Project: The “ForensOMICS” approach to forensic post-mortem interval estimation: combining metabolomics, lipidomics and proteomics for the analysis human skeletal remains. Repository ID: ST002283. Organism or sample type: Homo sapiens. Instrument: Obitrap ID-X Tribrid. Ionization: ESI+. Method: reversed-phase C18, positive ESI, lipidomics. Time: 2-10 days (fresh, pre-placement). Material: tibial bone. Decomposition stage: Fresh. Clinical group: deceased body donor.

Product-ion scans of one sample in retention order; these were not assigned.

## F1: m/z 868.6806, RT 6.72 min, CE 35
ProductMz | Abundance
--- | ---
93.0697 | 260
95.0854 | 739
107.0856 | 331
109.1008 | 630
120.9814 | 329
121.0618 | 316
121.1007 | 410
122.0824 | 410
126.0786 | 280
126.8279 | 319
133.0859 | 450
151.8366 | 413
214.8389 | 465
313.2728 | 589
323.3586 | 475
324.6721 | 388
491.3712 | 739
493.3882 | 527
556.5872 | 478
591.4995 | 690
594.9410 | 485
720.3812 | 508
780.5405 | 999

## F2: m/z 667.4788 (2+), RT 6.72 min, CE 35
ProductMz | Abundance
--- | ---
131.0701 | 67
133.0856 | 999
134.0893 | 71
147.3382 | 71
147.3485 | 84
147.3559 | 86
147.3596 | 144
147.3679 | 86
147.3783 | 77
173.4572 | 341
177.1118 | 405
199.1249 | 144
207.6382 | 83
221.1382 | 202
243.1515 | 99
251.6637 | 68
265.1641 | 95
313.3102 | 149
357.3373 | 112
365.2340 | 70
559.6929 | 68
659.4691 | 106
872.5463 | 82
873.5422 | 94
916.5703 | 83
1096.7932 | 122
1097.7944 | 97
1141.8334 | 73

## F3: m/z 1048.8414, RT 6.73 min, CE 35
ProductMz | Abundance
--- | ---
125.8472 | 425
133.0858 | 676
197.0199 | 543
229.9244 | 526
232.9815 | 627
247.0819 | 713
293.2120 | 999
298.8112 | 701
310.8185 | 511
320.7367 | 585
389.4282 | 655
427.8309 | 575
437.3580 | 646
561.3785 | 793
631.4924 | 920
735.2158 | 617
844.0657 | 699
937.9377 | 717

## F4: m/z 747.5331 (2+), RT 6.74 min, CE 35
ProductMz | Abundance
--- | ---
131.0691 | 104
133.0856 | 756
147.9487 | 71
161.1174 | 69
173.4577 | 999
175.0965 | 75
177.1120 | 427
188.4464 | 78
218.1968 | 75
221.1382 | 243
222.1412 | 87
226.1076 | 103
300.9384 | 93
301.5135 | 87
309.1902 | 90
341.3416 | 195
353.2139 | 93
372.1083 | 98
440.3849 | 97
448.2818 | 91
462.0434 | 96
1124.8221 | 101

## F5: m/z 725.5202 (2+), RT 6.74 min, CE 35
ProductMz | Abundance
--- | ---
131.0700 | 68
133.0857 | 682
135.6584 | 53
152.9627 | 51
173.4596 | 999
176.5447 | 59
177.1120 | 542
195.8189 | 59
199.1256 | 136
221.1380 | 334
241.1738 | 76
251.0368 | 73
284.1988 | 66
309.1905 | 119
316.0185 | 72
341.3422 | 148
365.5276 | 71
385.3678 | 88
397.2431 | 68
581.6213 | 77
768.8875 | 87
903.0352 | 79
1004.6211 | 90
1009.9589 | 78
1048.3938 | 85
1124.8173 | 109
1212.8677 | 86

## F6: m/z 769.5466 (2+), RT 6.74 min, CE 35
ProductMz | Abundance
--- | ---
131.0694 | 80
133.0857 | 708
161.1172 | 64
169.4474 | 63
173.4614 | 999
177.1120 | 360
199.1259 | 61
208.3006 | 76
216.3166 | 73
221.1381 | 281
264.1700 | 65
265.1645 | 81
288.2983 | 62
309.1903 | 88
341.3409 | 190
385.3674 | 98
386.3701 | 80
478.3626 | 104
498.0942 | 66
522.4601 | 83
628.7188 | 73
661.7962 | 77
734.5237 | 72
734.6020 | 95
769.5471 | 100
1026.3136 | 74
1171.8824 | 80
1187.9990 | 81

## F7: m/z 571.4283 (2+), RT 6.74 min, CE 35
ProductMz | Abundance
--- | ---
117.0908 | 127
133.0857 | 999
147.3397 | 71
147.3501 | 93
147.3587 | 197
147.3695 | 77
173.4562 | 332
173.4655 | 140
177.1119 | 467
219.7950 | 66
221.1381 | 198
243.1512 | 96
265.1641 | 99
309.1910 | 89
341.3412 | 83
353.2176 | 90
371.2292 | 127
428.2619 | 159
554.4329 | 218
563.4142 | 112
608.3837 | 71
632.0264 | 69
635.3848 | 95
652.4094 | 111
679.4102 | 122
723.4379 | 94
767.4646 | 84
948.7181 | 98

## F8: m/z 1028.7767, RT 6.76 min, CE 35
ProductMz | Abundance
--- | ---
100.9930 | 30
163.1788 | 37
171.0250 | 38
189.8528 | 33
203.2062 | 41
300.6941 | 37
354.2216 | 42
395.2744 | 45
512.2576 | 38
746.9046 | 49
1028.7786 | 999

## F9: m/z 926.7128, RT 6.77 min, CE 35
ProductMz | Abundance
--- | ---
95.0854 | 925
96.9788 | 337
104.0704 | 369
104.1301 | 393
109.1011 | 644
113.0847 | 388
121.1011 | 699
133.0859 | 522
135.0787 | 500
172.1862 | 608
195.2463 | 528
227.2002 | 800
277.2166 | 704
286.2858 | 605
288.8196 | 641
328.2984 | 594
467.3739 | 999
752.6680 | 687

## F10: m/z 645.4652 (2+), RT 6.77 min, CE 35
ProductMz | Abundance
--- | ---
117.0907 | 121
133.0857 | 702
136.5917 | 62
138.1365 | 57
144.2817 | 57
146.0203 | 60
152.1260 | 61
155.0755 | 60
159.6629 | 58
173.4604 | 999
173.8116 | 71
177.1121 | 230
199.1678 | 68
215.7439 | 67
221.1386 | 126
260.4255 | 73
283.1729 | 77
286.5165 | 79
289.4677 | 81
313.3108 | 167
357.0667 | 70
439.4240 | 74
493.2364 | 73
629.1505 | 82
629.2133 | 80
723.4357 | 95
770.6973 | 90

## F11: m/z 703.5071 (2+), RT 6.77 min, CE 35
ProductMz | Abundance
--- | ---
122.5820 | 42
124.1154 | 45
131.0704 | 48
133.0857 | 742
163.8341 | 52
172.2558 | 44
173.4559 | 519
173.4655 | 269
177.1120 | 326
178.1152 | 65
184.0732 | 999
221.1382 | 154
228.3195 | 57
250.3980 | 51
308.6573 | 63
333.2744 | 58
464.7807 | 56
703.5072 | 98
1081.7915 | 78

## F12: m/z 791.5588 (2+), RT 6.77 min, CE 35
ProductMz | Abundance
--- | ---
133.0857 | 999
142.6900 | 91
147.3176 | 102
147.3357 | 126
147.3460 | 162
147.3549 | 315
147.3658 | 180
147.3767 | 104
147.3858 | 140
173.4534 | 154
173.4625 | 697
173.5417 | 100
175.0961 | 116
177.1119 | 555
221.1383 | 197
237.3208 | 105
351.2549 | 131
426.5088 | 105
565.8010 | 121
648.4416 | 103
676.5803 | 121
960.7139 | 111
1061.5143 | 127
1125.8247 | 159

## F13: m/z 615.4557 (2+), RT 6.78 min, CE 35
ProductMz | Abundance
--- | ---
115.2998 | 50
117.0908 | 104
130.9678 | 59
131.0698 | 67
133.0857 | 999
143.1412 | 54
155.0987 | 91
158.9516 | 51
158.9608 | 61
173.4543 | 246
173.4637 | 488
177.1120 | 390
183.8346 | 59
199.1251 | 127
219.5058 | 60
221.1382 | 148
226.1659 | 62
243.1517 | 161
283.1733 | 70
295.8842 | 64
341.3430 | 85
353.2178 | 72
385.3687 | 80
397.2456 | 101
598.4614 | 110
784.4929 | 92
992.7423 | 78
1208.3241 | 75

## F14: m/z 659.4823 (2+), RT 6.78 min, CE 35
ProductMz | Abundance
--- | ---
117.0910 | 91
131.0700 | 85
133.0856 | 999
134.0889 | 80
147.3565 | 130
147.3653 | 109
155.0987 | 129
173.4577 | 377
177.1119 | 438
199.1253 | 137
221.1382 | 420
229.6517 | 92
243.1510 | 116
251.6648 | 77
265.1648 | 158
309.1906 | 146
341.3419 | 130
385.3678 | 95
642.4859 | 140
651.4679 | 76
740.4619 | 81
784.4866 | 113
828.5134 | 98
872.5428 | 77
992.7419 | 106
1036.7687 | 131
1080.7917 | 106
1125.8245 | 112

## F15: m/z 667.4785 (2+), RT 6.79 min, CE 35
ProductMz | Abundance
--- | ---
133.0857 | 999
162.6476 | 75
173.4567 | 804
173.4659 | 248
177.1121 | 491
199.1252 | 229
221.1385 | 321
232.9699 | 106
239.1479 | 97
243.1516 | 125
313.3096 | 260
353.2167 | 228
357.3345 | 137
413.2005 | 92
444.0995 | 97
667.4767 | 161
866.0854 | 111
916.5704 | 151
1086.8829 | 119
1155.9421 | 138

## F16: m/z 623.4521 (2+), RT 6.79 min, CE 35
ProductMz | Abundance
--- | ---
133.0857 | 999
162.2667 | 133
165.7767 | 108
173.4559 | 735
173.4655 | 363
177.1125 | 300
189.8721 | 119
221.1379 | 169
270.2258 | 154
439.2052 | 206
495.2673 | 158
602.5390 | 157
608.1177 | 145
697.4402 | 153
772.1662 | 156
821.8040 | 163
833.6042 | 142
835.2300 | 179
910.8103 | 144
1019.9391 | 144
1061.4166 | 142

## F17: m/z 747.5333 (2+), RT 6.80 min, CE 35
ProductMz | Abundance
--- | ---
131.0704 | 116
133.0857 | 939
173.4595 | 999
177.1119 | 485
184.0735 | 111
199.1246 | 104
221.1380 | 431
243.1512 | 94
265.1642 | 150
283.1750 | 92
306.0540 | 82
309.1897 | 104
341.3414 | 219
342.3444 | 106
353.2163 | 103
385.3662 | 92
397.2444 | 125
491.3746 | 89
612.8856 | 97
730.5377 | 129
855.5134 | 103
858.6537 | 97
1004.6213 | 166
1081.7847 | 93
1124.8197 | 98
1169.8525 | 143
1257.9003 | 92
1301.9193 | 101

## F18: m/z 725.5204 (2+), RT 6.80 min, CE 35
ProductMz | Abundance
--- | ---
127.1700 | 56
128.5411 | 60
131.0706 | 68
132.6121 | 58
133.0857 | 986
137.0843 | 64
173.4618 | 999
175.0963 | 87
177.1121 | 338
199.1241 | 70
219.1223 | 66
297.5112 | 72
397.2387 | 74
539.7202 | 95
629.9913 | 76
989.5602 | 91

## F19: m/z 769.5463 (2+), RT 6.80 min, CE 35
ProductMz | Abundance
--- | ---
131.0702 | 93
133.0857 | 999
147.3183 | 76
147.3356 | 109
147.3454 | 158
147.3551 | 355
147.3652 | 203
147.3743 | 115
147.3838 | 95
150.6732 | 86
157.8637 | 83
163.8604 | 81
173.4572 | 598
177.1120 | 480
199.1244 | 148
221.1384 | 266
249.9436 | 101
292.1567 | 112
417.1702 | 107
477.3551 | 115
522.4590 | 166
702.4131 | 102
769.5458 | 263
802.5476 | 125
828.5128 | 126
913.7426 | 123
1004.6185 | 114
1220.8091 | 125

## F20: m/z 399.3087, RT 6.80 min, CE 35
ProductMz | Abundance
--- | ---
114.0855 | 63
126.8665 | 67
130.1159 | 70
140.0405 | 73
258.2202 | 83
399.3085 | 999

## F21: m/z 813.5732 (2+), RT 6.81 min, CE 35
ProductMz | Abundance
--- | ---
173.4537 | 376
173.4633 | 999
177.1122 | 728
199.1253 | 194
221.1387 | 291
261.6055 | 96
265.1636 | 101
309.1906 | 147
341.3430 | 230
353.2176 | 98
357.2207 | 92
385.3682 | 94
494.3940 | 134
515.3726 | 152
531.4075 | 106
805.0659 | 122
1004.6266 | 100
1048.6492 | 160
1124.8279 | 92
1136.7104 | 94
1180.7261 | 108
1212.8772 | 126
1256.9093 | 121
1300.9227 | 162
1344.9592 | 96
1345.9677 | 101
1434.0100 | 160
1475.6155 | 105

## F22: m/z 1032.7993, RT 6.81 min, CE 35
ProductMz | Abundance
--- | ---
103.9305 | 500
111.0915 | 999
137.0042 | 621
144.0297 | 899
147.8872 | 683
148.0559 | 626
157.0181 | 645
176.1604 | 779
182.0090 | 794
196.9308 | 747
198.8332 | 688
277.2166 | 791
332.8636 | 784
361.7962 | 789
477.2193 | 859
592.6235 | 924

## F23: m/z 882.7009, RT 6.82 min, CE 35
ProductMz | Abundance
--- | ---
93.0696 | 391
95.0488 | 260
95.0853 | 999
107.0852 | 327
107.9578 | 317
109.1010 | 825
119.0855 | 363
121.1010 | 298
123.1166 | 333
135.1163 | 380
227.1998 | 726
231.8543 | 394
280.9121 | 381
410.6691 | 361
493.3868 | 830
509.3840 | 824
599.9955 | 453
791.9644 | 415

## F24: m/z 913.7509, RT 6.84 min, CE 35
ProductMz | Abundance
--- | ---
93.0698 | 281
95.0854 | 955
100.0565 | 250
100.9912 | 301
102.0275 | 250
105.0695 | 398
107.1457 | 302
108.0788 | 312
109.1008 | 752
126.1644 | 300
132.1101 | 391
133.1010 | 682
137.8875 | 318
212.8396 | 446
252.8450 | 428
285.8105 | 482
493.3898 | 814
522.4583 | 953
548.4761 | 880
551.8018 | 489
601.5167 | 998
613.4783 | 705
811.5803 | 527
825.5790 | 999

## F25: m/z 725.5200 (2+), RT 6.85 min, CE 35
ProductMz | Abundance
--- | ---
133.0856 | 771
158.7164 | 85
173.4613 | 999
177.1119 | 520
194.2910 | 67
199.1252 | 79
207.6380 | 114
216.6486 | 72
221.1383 | 223
243.1512 | 144
256.6958 | 74
265.6891 | 90
274.1811 | 83
277.8368 | 76
297.3161 | 77
309.1891 | 87
325.2657 | 97
341.3413 | 208
353.2164 | 121
385.3685 | 101
555.6148 | 79
738.9423 | 91
872.1398 | 85
872.5382 | 115
980.5516 | 81
1080.3232 | 95
1212.8760 | 122
1213.8744 | 101

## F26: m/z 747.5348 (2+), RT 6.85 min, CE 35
ProductMz | Abundance
--- | ---
128.8354 | 64
130.7501 | 67
133.0857 | 931
138.5014 | 65
168.4803 | 71
173.4536 | 191
173.4627 | 999
175.0963 | 139
177.1120 | 588
189.9945 | 98
190.2588 | 86
196.7047 | 79
221.1381 | 257
224.7714 | 83
229.6510 | 89
245.1224 | 93
263.0986 | 83
279.8485 | 92
283.1749 | 95
291.3214 | 94
341.3417 | 160
397.2429 | 204
429.2867 | 107
1256.9072 | 139
1312.0365 | 107
1476.4253 | 114

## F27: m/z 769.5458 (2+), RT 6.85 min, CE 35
ProductMz | Abundance
--- | ---
133.0856 | 999
173.4566 | 929
173.4658 | 318
175.0956 | 132
177.1120 | 454
199.1251 | 214
221.1378 | 380
251.6648 | 132
265.1650 | 118
309.1917 | 114
334.1900 | 133
341.3419 | 257
343.7599 | 122
353.2176 | 160
391.7878 | 114
480.7242 | 116
628.1470 | 143
711.2057 | 119
747.3193 | 124
761.0331 | 168
769.5413 | 205
822.8470 | 130
877.4146 | 154
960.5840 | 153
1053.6429 | 137
1136.6906 | 145
1257.9108 | 244
1258.9532 | 134

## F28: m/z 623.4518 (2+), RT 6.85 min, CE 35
ProductMz | Abundance
--- | ---
113.3829 | 56
124.4194 | 68
124.6401 | 66
133.0857 | 999
134.0889 | 103
155.0986 | 103
173.4584 | 981
177.1119 | 366
221.1380 | 196
233.8959 | 91
246.6727 | 87
283.7103 | 92
285.7142 | 104
325.3808 | 109
383.0007 | 102
439.2066 | 96
447.6206 | 98
457.3514 | 102
483.1451 | 100
495.2665 | 340
551.3287 | 112
607.3910 | 178
723.4376 | 117
752.8669 | 103
872.5366 | 167
950.1090 | 107
1008.7352 | 144
1053.7867 | 119

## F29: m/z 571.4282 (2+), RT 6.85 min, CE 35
ProductMz | Abundance
--- | ---
117.0909 | 141
133.0857 | 999
173.4618 | 801
176.1100 | 77
177.1119 | 388
177.1204 | 95
199.1243 | 132
221.1383 | 247
243.1516 | 84
341.3412 | 149
353.2175 | 138
369.5504 | 78
371.2282 | 86
372.2313 | 195
385.3675 | 118
398.2484 | 73
428.2605 | 90
428.7633 | 154
494.8859 | 73
554.4365 | 192
635.3839 | 79
652.4113 | 140
679.4144 | 93
697.7194 | 75
723.4412 | 131
740.4637 | 107
905.6922 | 87
948.7230 | 117

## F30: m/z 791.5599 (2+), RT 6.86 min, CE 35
ProductMz | Abundance
--- | ---
133.0856 | 999
134.0892 | 73
173.4623 | 519
177.1119 | 515
178.1156 | 61
184.0735 | 81
199.1253 | 87
221.1382 | 266
229.6517 | 81
283.1753 | 69
341.3409 | 107
353.2159 | 83
385.3675 | 96
493.3503 | 94
739.9283 | 61
774.5660 | 71
783.0389 | 65
791.5656 | 238
1004.6180 | 108
1036.7750 | 76
1168.8544 | 81
1212.8655 | 60
1213.8640 | 66
1257.9060 | 83
1301.9325 | 74
1344.9480 | 85
1353.7587 | 60
1540.9232 | 58

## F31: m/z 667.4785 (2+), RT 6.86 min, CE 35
ProductMz | Abundance
--- | ---
124.0804 | 83
131.0699 | 66
133.0857 | 999
134.0891 | 74
161.1168 | 75
173.4550 | 259
173.4645 | 289
175.0966 | 70
177.1120 | 442
199.1250 | 76
221.1381 | 178
243.1508 | 123
243.1643 | 58
265.1644 | 81
273.6756 | 66
309.1900 | 85
313.3094 | 89
353.2178 | 68
357.3360 | 122
397.2434 | 69
574.9335 | 58
659.4653 | 101
696.4314 | 66
828.5152 | 67
855.5105 | 92
1052.7678 | 85
1140.8157 | 62
1141.8129 | 69

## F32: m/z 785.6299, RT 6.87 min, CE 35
ProductMz | Abundance
--- | ---
86.0962 | 73
124.9996 | 87
184.0732 | 999
185.0766 | 136

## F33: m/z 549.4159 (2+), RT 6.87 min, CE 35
ProductMz | Abundance
--- | ---
117.0907 | 131
131.0700 | 59
133.0857 | 999
146.0930 | 66
147.3419 | 76
147.3523 | 91
147.3626 | 147
173.4621 | 341
177.1120 | 624
199.1251 | 187
221.1383 | 241
243.1515 | 81
309.1897 | 138
341.3418 | 85
353.2167 | 99
406.2480 | 120
406.7524 | 62
503.3061 | 81
540.9033 | 90
564.3552 | 65
591.3576 | 101
608.3810 | 65
635.3867 | 100
679.4091 | 99
680.4166 | 94
723.4376 | 74
904.6882 | 84
1005.0248 | 62

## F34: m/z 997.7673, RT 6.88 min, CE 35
ProductMz | Abundance
--- | ---
109.1010 | 999
117.0910 | 485
121.1009 | 643
133.0856 | 736
244.7403 | 753
266.7533 | 615
274.1230 | 631
278.2217 | 652
349.1029 | 591
365.0092 | 680
467.3746 | 760
507.0460 | 883
793.6492 | 699
873.2866 | 646
875.6082 | 647

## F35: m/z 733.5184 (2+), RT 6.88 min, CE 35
ProductMz | Abundance
--- | ---
131.0701 | 57
133.0857 | 999
134.0891 | 81
147.3534 | 107
147.3643 | 74
173.4622 | 222
175.0964 | 82
177.1119 | 552
184.0730 | 198
199.1250 | 156
221.1382 | 186
243.1514 | 89
283.1753 | 100
313.3095 | 155
353.2183 | 77
357.3359 | 80
548.3354 | 66
725.5062 | 68
916.5712 | 78
961.5971 | 57
1048.6353 | 66
1049.6451 | 61
1097.7947 | 59
1140.8153 | 58
1184.8413 | 68
1185.8431 | 57
1228.8743 | 73
1229.8843 | 70

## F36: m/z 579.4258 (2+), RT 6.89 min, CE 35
ProductMz | Abundance
--- | ---
117.0911 | 133
133.0856 | 999
173.4556 | 378
173.4650 | 249
177.1121 | 480
199.1252 | 153
221.1381 | 130
231.8065 | 69
283.1764 | 115
313.3097 | 145
331.6546 | 78
337.2741 | 105
353.2175 | 86
357.3359 | 104
394.4190 | 69
397.4596 | 73
450.2709 | 82
476.3367 | 73
545.4570 | 190
571.4114 | 85
591.3575 | 126
702.5460 | 85
704.3116 | 69
723.4384 | 81
740.4631 | 105
866.8421 | 73
876.6649 | 74
920.6885 | 138

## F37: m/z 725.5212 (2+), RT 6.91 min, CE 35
ProductMz | Abundance
--- | ---
133.0857 | 999
151.0910 | 69
171.8767 | 75
173.4622 | 887
175.0963 | 96
177.1034 | 107
177.1120 | 590
179.4711 | 69
199.1252 | 180
213.6857 | 83
221.1383 | 338
243.1513 | 144
251.6642 | 92
261.2822 | 73
265.1639 | 105
283.1750 | 104
341.3419 | 190
385.3686 | 139
527.5290 | 85
717.0071 | 92
725.5197 | 180
828.5195 | 123
961.5936 | 92
966.9836 | 100
1048.6451 | 90
1080.8005 | 84
1168.8508 | 99
1197.2487 | 85

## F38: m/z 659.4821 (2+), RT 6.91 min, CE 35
ProductMz | Abundance
--- | ---
117.0908 | 143
133.0857 | 999
134.0894 | 62
173.4591 | 721
175.0961 | 88
177.1119 | 569
188.6340 | 61
199.1252 | 207
221.1381 | 307
229.6517 | 75
243.1516 | 125
265.1647 | 102
309.1910 | 106
318.6006 | 64
341.3423 | 207
383.3310 | 154
385.3672 | 80
397.2429 | 108
437.1336 | 64
530.8273 | 68
642.4875 | 200
650.9662 | 124
723.4388 | 96
784.4891 | 103
828.5209 | 97
916.5660 | 74
947.3091 | 83
1124.8245 | 93

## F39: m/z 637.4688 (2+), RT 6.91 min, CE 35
ProductMz | Abundance
--- | ---
117.0907 | 147
133.0857 | 999
173.4557 | 436
173.4652 | 323
175.0963 | 97
177.1119 | 532
199.1252 | 175
221.1384 | 336
229.6520 | 69
243.1514 | 102
283.1743 | 74
297.3152 | 88
309.1907 | 92
341.3416 | 146
353.2172 | 99
629.4572 | 104
696.4384 | 95
784.4897 | 116
828.5167 | 133
872.5452 | 84
948.7134 | 87
960.5934 | 97
976.7142 | 70
1036.7601 | 79
1037.7721 | 115
1080.7998 | 84
1081.7963 | 102
1124.8193 | 107

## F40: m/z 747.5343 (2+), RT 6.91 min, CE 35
ProductMz | Abundance
--- | ---
131.0701 | 103
133.0857 | 999
134.0893 | 91
155.0992 | 72
173.4610 | 667
177.1120 | 393
184.0732 | 177
199.1254 | 75
219.1222 | 68
221.1383 | 313
243.1511 | 134
265.1647 | 107
269.9196 | 65
341.3411 | 155
353.2167 | 100
385.3680 | 109
397.2431 | 75
547.3345 | 67
730.5436 | 72
739.0212 | 85
739.5213 | 159
872.5397 | 80
960.5945 | 90
1004.6204 | 81
1081.7987 | 95
1212.8748 | 95
1213.8831 | 87
1300.9176 | 71

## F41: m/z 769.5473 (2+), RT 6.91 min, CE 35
ProductMz | Abundance
--- | ---
133.0857 | 999
147.3469 | 84
147.3572 | 162
147.3668 | 80
147.3771 | 71
173.4551 | 207
173.4648 | 195
175.0962 | 86
177.1120 | 448
221.1385 | 223
229.6521 | 71
243.1514 | 100
251.6643 | 80
283.1758 | 87
309.1909 | 142
341.3413 | 132
353.2167 | 104
385.3685 | 171
522.4620 | 69
761.5375 | 75
769.5480 | 287
961.6016 | 80
1125.8292 | 75
1136.6938 | 115
1168.8535 | 71
1256.9124 | 76
1300.9202 | 87
1301.9257 | 81

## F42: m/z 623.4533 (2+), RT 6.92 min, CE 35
ProductMz | Abundance
--- | ---
117.0907 | 143
133.0857 | 999
134.0891 | 68
173.4542 | 180
173.4637 | 347
177.1120 | 522
199.1252 | 189
221.1382 | 295
265.1647 | 124
283.1749 | 84
309.1897 | 71
313.3099 | 137
353.2181 | 93
357.3372 | 75
397.2426 | 70
502.8149 | 63
614.9399 | 84
615.4415 | 66
617.3746 | 66
696.4354 | 66
740.4662 | 90
767.4591 | 62
784.4918 | 100
828.5135 | 93
920.6836 | 80
965.7139 | 66
1008.7337 | 74
1052.7671 | 97

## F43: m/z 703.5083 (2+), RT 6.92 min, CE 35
ProductMz | Abundance
--- | ---
133.0857 | 999
134.0891 | 130
173.4538 | 123
173.4630 | 465
177.1120 | 367
178.1148 | 91
184.0732 | 486
185.0761 | 65
199.1254 | 66
221.1384 | 169
221.6399 | 58
229.6526 | 68
265.1652 | 109
281.2474 | 79
309.1899 | 64
341.3405 | 80
342.3451 | 89
397.2431 | 64
492.3704 | 61
558.6740 | 62
695.4952 | 78
695.9977 | 107
827.9137 | 64
873.5461 | 69
917.5718 | 82
1005.4839 | 69
1005.6156 | 76
1375.0665 | 71

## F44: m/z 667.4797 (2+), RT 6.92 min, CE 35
ProductMz | Abundance
--- | ---
133.0857 | 999
147.3440 | 103
147.3550 | 149
147.3642 | 82
147.3751 | 80
173.4593 | 399
177.1119 | 558
199.1255 | 134
221.1383 | 267
229.6512 | 89
243.1512 | 100
283.2632 | 94
284.2662 | 74
309.1911 | 128
309.2788 | 85
313.3098 | 188
327.2007 | 81
353.2164 | 92
357.3367 | 98
659.4653 | 108
767.4648 | 88
825.1408 | 71
828.5157 | 89
855.5161 | 72
872.5444 | 107
916.5664 | 140
1066.4160 | 71
1184.8474 | 76

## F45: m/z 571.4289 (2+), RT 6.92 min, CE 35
ProductMz | Abundance
--- | ---
117.0907 | 127
133.0857 | 999
134.0888 | 113
173.4593 | 755
177.1120 | 455
221.1386 | 259
239.1488 | 78
241.5821 | 70
245.3379 | 69
330.2382 | 70
371.2273 | 103
385.3687 | 107
391.7680 | 73
404.0890 | 66
417.8372 | 69
428.2604 | 109
435.9115 | 75
450.6432 | 83
554.4332 | 118
635.3831 | 129
677.6024 | 80
784.5009 | 81
811.6553 | 77
832.8156 | 79
902.1613 | 82
1026.5470 | 86
1045.5880 | 76
1100.7162 | 81

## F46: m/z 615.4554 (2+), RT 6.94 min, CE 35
ProductMz | Abundance
--- | ---
117.0909 | 116
133.0858 | 999
134.0892 | 82
173.4575 | 565
173.4669 | 100
177.1120 | 493
199.1250 | 207
221.1383 | 336
243.1519 | 91
265.1646 | 72
309.1902 | 121
327.1997 | 69
341.3417 | 125
353.2180 | 67
385.3685 | 86
598.4620 | 86
606.9405 | 82
607.4455 | 66
696.4337 | 91
723.4375 | 73
740.4612 | 78
784.4913 | 65
948.7219 | 81
949.7240 | 78
992.7433 | 81
993.7509 | 69
1036.7750 | 82
1037.7764 | 78

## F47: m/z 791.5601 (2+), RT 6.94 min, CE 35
ProductMz | Abundance
--- | ---
133.0857 | 999
143.7057 | 81
164.2280 | 73
173.4573 | 851
173.4664 | 146
177.1120 | 429
184.0734 | 199
193.4505 | 82
199.6261 | 85
221.1382 | 379
221.1490 | 91
221.5965 | 90
221.6254 | 87
265.1640 | 182
299.2957 | 90
327.2013 | 107
353.2180 | 161
385.3671 | 110
397.2423 | 95
405.5755 | 89
665.9318 | 90
708.3339 | 96
759.4395 | 110
783.5338 | 95
791.5494 | 104
1005.6260 | 111
1257.9196 | 104
1309.2841 | 105

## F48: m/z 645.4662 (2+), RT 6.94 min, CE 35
ProductMz | Abundance
--- | ---
117.0909 | 154
124.0805 | 62
133.0858 | 999
155.0988 | 120
173.4531 | 119
173.4625 | 574
175.0965 | 47
177.1120 | 459
178.1157 | 72
199.1254 | 113
207.1992 | 49
221.1384 | 302
243.1518 | 51
265.1647 | 57
309.1906 | 107
313.3101 | 118
327.2000 | 67
339.9993 | 51
353.2183 | 83
357.3373 | 76
391.8633 | 49
393.6392 | 52
459.2842 | 50
460.2840 | 73
496.4440 | 54
877.6725 | 60
1008.7413 | 71
1053.7633 | 81

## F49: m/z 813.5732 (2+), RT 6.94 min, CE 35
ProductMz | Abundance
--- | ---
147.3375 | 187
147.3479 | 201
147.3571 | 437
147.3682 | 229
147.3773 | 221
147.3858 | 111
147.4239 | 93
150.3600 | 122
153.4643 | 121
161.1173 | 126
163.4570 | 121
173.4591 | 999
177.1121 | 619
189.0798 | 129
195.4549 | 123
221.1384 | 182
297.3167 | 147
321.0382 | 162
482.6683 | 151
515.3730 | 216
629.5529 | 207
641.0157 | 142
641.5078 | 299
755.0763 | 144

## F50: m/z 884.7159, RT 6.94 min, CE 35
ProductMz | Abundance
--- | ---
91.0540 | 370
95.0853 | 945
96.9210 | 335
103.1180 | 387
105.9395 | 357
109.1009 | 997
121.1011 | 513
127.1582 | 438
133.1475 | 445
194.9338 | 521
227.2002 | 999
383.2401 | 635
397.7046 | 575
419.0744 | 533
467.3726 | 665
493.3885 | 777
532.5581 | 638
626.6497 | 628
672.4650 | 522
737.7668 | 721
769.0710 | 617
820.4326 | 676

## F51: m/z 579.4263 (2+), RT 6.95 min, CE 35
ProductMz | Abundance
--- | ---
117.0907 | 170
131.0704 | 86
133.0857 | 999
155.0987 | 74
173.4577 | 847
173.4671 | 107
177.1120 | 426
199.1253 | 103
221.1381 | 321
243.1512 | 117
283.1754 | 92
283.2258 | 115
313.3101 | 190
337.2754 | 73
397.2438 | 70
426.1809 | 71
450.2752 | 90
545.4573 | 113
621.5244 | 77
635.3857 | 83
679.4108 | 112
767.4593 | 76
796.0916 | 80
920.6898 | 74
921.6869 | 85
957.6320 | 78
1048.0138 | 73
1155.6123 | 74
